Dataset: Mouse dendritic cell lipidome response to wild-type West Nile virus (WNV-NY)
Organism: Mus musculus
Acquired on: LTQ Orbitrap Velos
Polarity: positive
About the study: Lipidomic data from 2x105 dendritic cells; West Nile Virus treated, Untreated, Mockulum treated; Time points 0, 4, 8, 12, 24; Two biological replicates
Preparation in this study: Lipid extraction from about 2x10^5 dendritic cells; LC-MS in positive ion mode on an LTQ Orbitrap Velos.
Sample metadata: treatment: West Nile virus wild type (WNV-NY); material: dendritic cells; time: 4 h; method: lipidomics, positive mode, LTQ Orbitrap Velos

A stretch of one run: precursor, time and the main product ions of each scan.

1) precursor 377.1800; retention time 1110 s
mz:263.0187; ab:17
mz:264.0043; ab:31
mz:265.1188; ab:10
mz:319.1595; ab:240
mz:320.1041; ab:1000
mz:321.0601; ab:273
mz:321.6664; ab:14

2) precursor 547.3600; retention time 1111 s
mz:315.1104; ab:12
mz:430.2402; ab:14
mz:431.1696; ab:38
mz:432.3650; ab:54
mz:486.1593; ab:18
mz:487.2836; ab:1000
mz:488.3455; ab:323
mz:489.3641; ab:16
mz:491.2940; ab:22
mz:492.2263; ab:12
mz:502.3404; ab:13
mz:504.5165; ab:26
mz:515.4030; ab:18
mz:529.1924; ab:80
mz:530.2849; ab:54

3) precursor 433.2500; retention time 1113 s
mz:159.1134; ab:17
mz:215.2300; ab:12
mz:223.0287; ab:39
mz:245.0278; ab:25
mz:279.0851; ab:101
mz:321.0482; ab:115
mz:322.9825; ab:16
mz:335.3061; ab:13
mz:375.2366; ab:26
mz:376.2233; ab:302
mz:377.1619; ab:1000
mz:378.0941; ab:15
mz:415.2352; ab:10

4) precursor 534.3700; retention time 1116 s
mz:376.1985; ab:14
mz:431.2545; ab:63
mz:432.2738; ab:234
mz:433.2457; ab:127
mz:487.4183; ab:113
mz:488.3505; ab:1000
mz:489.3160; ab:639

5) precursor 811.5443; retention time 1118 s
mz:184.0749; ab:11
mz:277.2175; ab:12
mz:290.2144; ab:48
mz:319.1121; ab:63
mz:375.1758; ab:1000
mz:431.2388; ab:583
mz:487.3016; ab:136

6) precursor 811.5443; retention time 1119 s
mz:277.2076; ab:17
mz:289.2209; ab:10
mz:290.1764; ab:118
mz:294.2029; ab:29
mz:307.2320; ab:39
mz:325.2234; ab:148
mz:375.1735; ab:141
mz:431.1914; ab:300
mz:487.2891; ab:1000
mz:488.1756; ab:24

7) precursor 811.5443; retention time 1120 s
mz:272.2181; ab:11
mz:277.2912; ab:14
mz:290.2075; ab:115
mz:294.1845; ab:38
mz:307.2005; ab:44
mz:325.2310; ab:160
mz:375.1459; ab:134
mz:431.2080; ab:327
mz:487.2502; ab:1000
mz:488.3487; ab:11

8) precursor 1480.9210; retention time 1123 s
mz:900.6299; ab:147
mz:939.4766; ab:44
mz:995.5533; ab:1000
mz:1013.4105; ab:73
mz:1369.9160; ab:71
mz:1425.6710; ab:137
mz:1427.0375; ab:99

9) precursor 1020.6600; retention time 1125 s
mz:323.1195; ab:331
mz:443.3672; ab:181
mz:511.3038; ab:173
mz:512.4824; ab:509
mz:516.3162; ab:567
mz:532.3575; ab:631
mz:533.2614; ab:428
mz:534.1614; ab:511
mz:602.3716; ab:147
mz:886.5717; ab:218
mz:900.7250; ab:121
mz:933.3364; ab:415
mz:936.4803; ab:187
mz:965.4231; ab:527
mz:993.2284; ab:511
mz:1002.3187; ab:368
mz:1003.4432; ab:1000
mz:1004.2728; ab:331

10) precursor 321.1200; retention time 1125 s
mz:263.0502; ab:39
mz:264.0529; ab:385
mz:265.0551; ab:1000
mz:303.2551; ab:35
mz:304.2565; ab:16
mz:321.1185; ab:255

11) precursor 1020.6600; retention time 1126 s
mz:375.3810; ab:272
mz:383.8615; ab:96
mz:432.3822; ab:169
mz:488.4766; ab:142
mz:531.4556; ab:633
mz:532.3503; ab:899
mz:533.3290; ab:1000
mz:586.4957; ab:471
mz:679.8099; ab:143
mz:703.4226; ab:216
mz:749.4312; ab:756
mz:803.3494; ab:355
mz:933.3562; ab:211
mz:964.5479; ab:559
mz:1003.0670; ab:469
mz:1004.1804; ab:141

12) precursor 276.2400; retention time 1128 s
mz:97.0658; ab:82
mz:105.0711; ab:617
mz:114.0926; ab:269
mz:117.0712; ab:76
mz:119.0867; ab:46
mz:125.1337; ab:43
mz:157.1029; ab:83
mz:159.1186; ab:96
mz:161.1342; ab:86
mz:171.1185; ab:235
mz:173.1344; ab:133
mz:175.1141; ab:86
mz:175.1499; ab:1000
mz:185.1345; ab:61
mz:192.1403; ab:106
mz:199.1501; ab:44
mz:241.1977; ab:801
mz:259.2084; ab:756
